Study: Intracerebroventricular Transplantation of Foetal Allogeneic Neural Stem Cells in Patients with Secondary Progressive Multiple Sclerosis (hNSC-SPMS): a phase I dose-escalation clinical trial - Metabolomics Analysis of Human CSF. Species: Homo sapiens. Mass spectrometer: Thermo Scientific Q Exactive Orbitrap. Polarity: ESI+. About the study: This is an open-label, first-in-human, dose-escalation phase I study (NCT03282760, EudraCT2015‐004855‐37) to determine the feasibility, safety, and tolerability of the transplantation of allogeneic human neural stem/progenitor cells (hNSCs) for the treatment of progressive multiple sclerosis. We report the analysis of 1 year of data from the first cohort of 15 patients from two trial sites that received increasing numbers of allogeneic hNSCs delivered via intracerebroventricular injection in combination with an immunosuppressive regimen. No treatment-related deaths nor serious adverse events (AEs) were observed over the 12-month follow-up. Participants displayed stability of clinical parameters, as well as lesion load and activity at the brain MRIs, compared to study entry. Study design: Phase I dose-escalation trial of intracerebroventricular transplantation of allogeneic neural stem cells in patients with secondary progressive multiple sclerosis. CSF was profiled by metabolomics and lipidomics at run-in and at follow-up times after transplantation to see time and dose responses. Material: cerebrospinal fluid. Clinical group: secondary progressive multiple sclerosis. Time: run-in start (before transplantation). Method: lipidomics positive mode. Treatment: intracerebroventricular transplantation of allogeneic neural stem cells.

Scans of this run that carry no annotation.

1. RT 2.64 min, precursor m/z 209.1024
167.0554   100 | 149.0234   97 | 135.0804   57 | 149.0449   12 | 167.0331   6 | 209.1017   6 | 107.0496   4 | 169.0345   4 | 179.2116   2 | 61.0303   2

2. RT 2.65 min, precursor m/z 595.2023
91.0580   100 | 59.0613   67 | 167.0562   30 | 185.9583   29 | 389.9166   27 | 178.7916   26 | 68.0861   26 | 113.8876   24 | 94.0284   23

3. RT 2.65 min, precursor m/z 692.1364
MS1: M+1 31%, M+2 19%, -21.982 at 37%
175.2047   100 | 96.5213   88 | 64.3735   87 | 71.5285   86

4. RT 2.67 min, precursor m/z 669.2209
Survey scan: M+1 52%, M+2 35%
59.0613   100 | 91.0578   41 | 373.1158   26 | 315.2338   22 | 139.1637   19 | 79.0743   17

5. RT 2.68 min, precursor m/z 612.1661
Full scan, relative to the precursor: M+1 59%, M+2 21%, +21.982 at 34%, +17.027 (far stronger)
91.0580   100 | 167.1705   91 | 330.7083   91 | 437.1653   87 | 280.7808   85 | 588.6953   84 | 115.9246   82 | 535.7104   82

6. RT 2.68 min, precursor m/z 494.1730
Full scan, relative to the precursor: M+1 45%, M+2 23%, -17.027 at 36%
176.1584   100 | 82.8472   87 | 75.7292   83 | 80.9421   82 | 86.3327   81 | 57.1559   74 | 51.0114   67

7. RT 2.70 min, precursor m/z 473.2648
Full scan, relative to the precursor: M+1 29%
364.7780   100 | 226.2235   90 | 181.9545   89 | 425.8425   86 | 195.9181   85 | 109.9918   82

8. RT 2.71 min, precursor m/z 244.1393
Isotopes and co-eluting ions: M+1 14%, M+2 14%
119.0191   100 | 161.0657   82 | 179.0762   64 | 142.0350   58 | 137.0296   56 | 160.0455   25 | 101.0088   7 | 184.0821   4 | 161.0405   4 | 159.0780   3

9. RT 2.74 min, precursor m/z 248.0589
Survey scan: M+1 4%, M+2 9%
225.0424   100 | 105.4952   37 | 95.3633   33 | 65.3254   33 | 180.6746   33 | 174.9721   33 | 95.3935   32 | 101.6976   30 | 54.5587   26

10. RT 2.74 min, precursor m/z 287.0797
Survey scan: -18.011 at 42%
227.0208   100 | 130.0601   95 | 190.7686   83 | 195.4667   78 | 92.1555   74 | 121.5653   69 | 88.3846   66 | 74.3659   66 | 67.2034   63 | 53.7070   55

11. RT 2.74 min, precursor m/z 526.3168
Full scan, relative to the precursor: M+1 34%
108.9984   100 | 182.1084   91 | 340.1851   91 | 322.1940   90

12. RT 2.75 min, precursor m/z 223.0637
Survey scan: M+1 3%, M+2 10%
223.0636   100 | 207.0333   17 | 91.0581   10 | 208.7644   9 | 117.0119   8

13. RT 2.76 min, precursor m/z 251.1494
167.0555   100 | 209.1018   28 | 149.0233   20 | 135.0805   19 | 75.0449   13 | 149.0453   11 | 169.0346   8 | 114.9509   7

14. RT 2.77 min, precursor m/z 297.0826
283.0300   100 | 91.0578   30 | 266.9995   25 | 281.0526   21 | 256.2629   18 | 225.0427   11 | 73.0478   11 | 146.1472   6 | 55.9515   5 | 65.8845   5

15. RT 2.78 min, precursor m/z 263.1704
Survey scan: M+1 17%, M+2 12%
161.0658   100 | 119.0192   88 | 179.0764   73 | 137.0295   63 | 161.0408   14 | 101.0091   8 | 179.0522   7 | 203.1136   4 | 104.9930   4 | 121.0747   4

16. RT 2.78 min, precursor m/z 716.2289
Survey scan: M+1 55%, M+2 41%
531.6849   100 | 246.7490   90 | 348.8130   90 | 245.7975   90 | 593.2769   89 | 548.7145   87 | 234.1261   85 | 514.7804   83 | 219.2534   79 | 224.2289   77

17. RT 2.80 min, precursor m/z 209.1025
167.0554   100 | 135.0805   80 | 149.0233   74 | 149.0450   8 | 169.0350   7 | 107.0495   5 | 209.1008   4

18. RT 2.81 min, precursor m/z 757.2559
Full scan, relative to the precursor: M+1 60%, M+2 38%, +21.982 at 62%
59.0612   100 | 110.8246   49 | 726.9431   48 | 249.5542   45 | 95.2324   42 | 56.7202   40 | 66.1966   39 | 57.7780   37

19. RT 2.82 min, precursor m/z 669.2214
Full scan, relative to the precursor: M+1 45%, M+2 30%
59.0613   100 | 91.0579   32 | 511.8074   32 | 443.9166   26 | 108.0745   25 | 101.8965   24 | 73.9458   21

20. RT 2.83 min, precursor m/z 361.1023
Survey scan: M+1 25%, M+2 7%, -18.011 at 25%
277.0080   100 | 258.9975   70 | 150.2663   57 | 102.4616   54 | 282.6381   52 | 70.4607   50 | 130.5583   50 | 170.6757   49 | 301.4244   49 | 96.7711   48

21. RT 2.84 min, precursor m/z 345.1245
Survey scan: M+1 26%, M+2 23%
261.0299   100 | 306.2272   12 | 147.0252   10 | 96.9683   9 | 81.9916   9 | 185.9582   9 | 67.0829   8

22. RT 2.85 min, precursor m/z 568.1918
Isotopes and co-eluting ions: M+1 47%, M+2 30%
398.2622   100 | 224.0094   99 | 514.3361   97 | 195.0670   88 | 112.8811   82

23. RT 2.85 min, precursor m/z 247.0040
124.0869   100 | 104.9928   98 | 140.0036   53 | 94.9075   44 | 218.8655   41 | 145.0091   37 | 101.1193   35 | 110.0894   35 | 64.9965   32

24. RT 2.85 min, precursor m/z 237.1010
199.6061   100 | 129.7304   98 | 129.5223   95 | 172.2446   88

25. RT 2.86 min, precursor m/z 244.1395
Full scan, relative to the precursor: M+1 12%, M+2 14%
119.0192   100 | 161.0659   76 | 179.0762   66 | 142.0350   61 | 137.0295   59 | 160.0456   25 | 101.0092   8 | 161.0408   8 | 184.0818   4 | 179.0522   3

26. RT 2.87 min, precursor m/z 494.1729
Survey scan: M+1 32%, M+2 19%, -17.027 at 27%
318.3477   100 | 248.0815   94 | 165.0905   80 | 84.9143   74 | 124.0723   70 | 50.0179   63

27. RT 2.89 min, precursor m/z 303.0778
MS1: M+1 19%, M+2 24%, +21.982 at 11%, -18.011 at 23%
191.0559   100 | 121.9566   99 | 212.1866   88 | 83.0270   85

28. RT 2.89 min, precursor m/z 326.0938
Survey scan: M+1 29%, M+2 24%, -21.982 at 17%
261.0294   100 | 320.2784   19 | 190.9830   17 | 78.9699   17 | 218.2596   17 | 243.3030   17 | 64.0828   16 | 90.9111   15 | 59.0636   14

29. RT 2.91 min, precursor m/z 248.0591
225.0433   100 | 92.1609   62 | 73.2913   39 | 119.2614   38 | 122.5809   37 | 104.4888   37 | 160.7153   35

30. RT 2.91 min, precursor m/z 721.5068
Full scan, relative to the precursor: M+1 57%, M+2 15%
59.0613   100 | 671.8635   19 | 285.1793   18 | 606.1277   18 | 689.2006   18 | 475.2126   17 | 58.0176   15 | 59.0059   14 | 63.0394   13 | 66.9824   13

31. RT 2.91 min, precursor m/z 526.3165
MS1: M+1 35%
502.0177   100 | 364.9402   98 | 202.2552   95 | 123.8916   82 | 67.1011   71

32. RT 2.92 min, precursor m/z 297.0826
283.0300   100 | 281.0525   31 | 91.0583   23 | 267.0003   21 | 256.2638   20 | 225.0443   16 | 255.0545   8

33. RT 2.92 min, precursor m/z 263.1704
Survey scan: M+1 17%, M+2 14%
161.0658   100 | 119.0192   96 | 179.0763   76 | 137.0296   55 | 161.0412   20 | 179.0519   10 | 101.0090   9 | 203.1137   5 | 104.9926   3 | 180.0936   2

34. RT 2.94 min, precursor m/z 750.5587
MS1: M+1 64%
88.1126   100 | 242.2620   49 | 74.9233   48 | 323.7522   47 | 69.9251   45 | 85.0101   43

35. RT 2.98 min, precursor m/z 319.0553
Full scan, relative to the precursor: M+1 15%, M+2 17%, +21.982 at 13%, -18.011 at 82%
72.9629   100 | 79.0438   98 | 170.0622   94 | 56.9174   83

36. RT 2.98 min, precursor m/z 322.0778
299.0615   100 | 304.2490   27 | 53.0220   26 | 212.0489   26 | 61.0669   24

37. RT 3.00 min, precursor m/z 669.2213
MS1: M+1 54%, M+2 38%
59.0611   100 | 371.8772   48 | 59.5488   40 | 92.1610   39 | 108.3800   38 | 76.6826   35 | 85.0843   34 | 55.5262   34 | 51.1508   33 | 69.3366   32

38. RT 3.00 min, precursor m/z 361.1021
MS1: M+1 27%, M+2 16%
277.0080   100 | 258.9974   47 | 279.9190   19 | 202.1451   18 | 105.8853   15 | 51.9025   15

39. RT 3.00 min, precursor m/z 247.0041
124.0869   100 | 104.9928   94 | 182.0504   65 | 205.9884   61 | 121.9938   59 | 163.0203   54 | 205.0034   47 | 140.0044   46 | 141.1363   27

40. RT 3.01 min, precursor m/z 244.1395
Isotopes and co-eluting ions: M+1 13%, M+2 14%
119.0191   100 | 161.0658   82 | 179.0763   70 | 137.0295   61 | 142.0349   60 | 160.0453   24 | 101.0089   8 | 161.0424   8 | 184.0820   6 | 179.0521   3

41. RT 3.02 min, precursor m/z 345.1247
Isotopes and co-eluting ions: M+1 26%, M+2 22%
261.0302   100 | 303.0510   6 | 273.0418   6 | 93.9873   5 | 135.1393   5 | 120.9371   4 | 75.0891   4

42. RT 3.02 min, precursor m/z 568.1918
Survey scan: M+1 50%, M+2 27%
401.7209   100 | 304.1890   87 | 87.0055   80 | 116.0955   76

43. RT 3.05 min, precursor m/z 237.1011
126.1929   100 | 61.6977   75 | 66.6967   72 | 63.5871   67

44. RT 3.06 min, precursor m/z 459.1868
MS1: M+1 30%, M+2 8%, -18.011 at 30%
225.7452   100 | 449.4868   94 | 171.8839   88 | 144.6793   87 | 55.4807   81 | 67.5513   76

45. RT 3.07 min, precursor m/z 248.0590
225.0421   100 | 104.9410   48 | 88.4981   41

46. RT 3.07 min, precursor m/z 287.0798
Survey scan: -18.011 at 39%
263.0285   100 | 81.7793   68 | 123.8092   68 | 216.7178   65 | 78.1912   64 | 210.8358   60 | 72.5440   58 | 85.4608   58 | 77.0489   52 | 52.1610   52

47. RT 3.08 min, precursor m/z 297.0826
283.0309   100 | 281.0517   30 | 91.0577   23 | 256.2630   20 | 266.9991   19 | 225.0441   10 | 202.0399   7

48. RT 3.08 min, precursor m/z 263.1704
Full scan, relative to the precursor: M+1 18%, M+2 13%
161.0658   100 | 119.0192   98 | 179.0762   92 | 137.0295   69 | 161.0399   24 | 179.0519   15 | 101.0087   10 | 203.1124   4 | 101.9500   3 | 143.0566   2

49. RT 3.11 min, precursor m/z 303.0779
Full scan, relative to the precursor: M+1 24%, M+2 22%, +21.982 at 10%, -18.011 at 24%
261.0302   100 | 219.0200   68 | 93.0581   67 | 282.2457   63 | 89.8962   57

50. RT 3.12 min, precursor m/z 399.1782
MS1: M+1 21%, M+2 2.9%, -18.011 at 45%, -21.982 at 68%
399.1753   100 | 185.0759   39 | 111.0501   37 | 87.0312   35

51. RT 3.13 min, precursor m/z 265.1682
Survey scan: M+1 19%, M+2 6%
163.0627   100 | 121.0165   71 | 181.0733   68 | 139.0266   66 | 226.0450   18

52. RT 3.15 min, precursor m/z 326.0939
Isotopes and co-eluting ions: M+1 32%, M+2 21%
261.0300   100 | 101.1234   14 | 92.1623   14 | 178.5972   13 | 108.2857   13 | 52.6764   11

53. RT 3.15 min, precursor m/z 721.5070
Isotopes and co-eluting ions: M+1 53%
59.0612   100 | 325.2227   37 | 429.4435   36 | 345.8684   33 | 278.0371   33 | 334.7536   31 | 112.0905   27

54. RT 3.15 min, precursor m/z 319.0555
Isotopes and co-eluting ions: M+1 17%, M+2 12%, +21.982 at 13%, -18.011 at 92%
201.2285   100 | 65.8896   73 | 75.9241   72 | 78.0663   71 | 63.8930   66 | 76.1044   66

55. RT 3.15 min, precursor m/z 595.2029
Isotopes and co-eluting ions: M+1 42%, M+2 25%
59.0613   100 | 68.9127   51 | 196.0421   49 | 147.8213   48 | 131.1107   47 | 117.9052   44

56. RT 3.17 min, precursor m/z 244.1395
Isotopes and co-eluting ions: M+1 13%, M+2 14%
119.0192   100 | 161.0658   81 | 179.0763   64 | 142.0348   58 | 137.0295   57 | 160.0455   27 | 101.0089   10 | 161.0396   8 | 184.0817   6 | 179.0517   6

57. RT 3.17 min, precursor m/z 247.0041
205.9880   100 | 104.9926   61 | 140.0043   59 | 124.0869   55 | 182.0261   49 | 182.0509   49 | 121.9937   42 | 163.0199   29 | 205.0048   27 | 121.0169   27

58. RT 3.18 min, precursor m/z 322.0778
299.0614   100 | 296.7882   27 | 319.2641   27 | 63.9315   22 | 56.0584   20

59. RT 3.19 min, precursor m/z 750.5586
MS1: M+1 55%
88.1127   100 | 412.0855   29 | 533.5443   26 | 69.1453   23 | 82.1298   23 | 69.1492   21 | 57.3337   20 | 83.7638   20

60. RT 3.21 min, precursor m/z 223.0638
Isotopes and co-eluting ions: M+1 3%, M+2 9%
223.0639   100 | 207.0326   17 | 120.9793   10 | 178.9117   10 | 205.1338   10 | 219.2625   9 | 115.9061   9
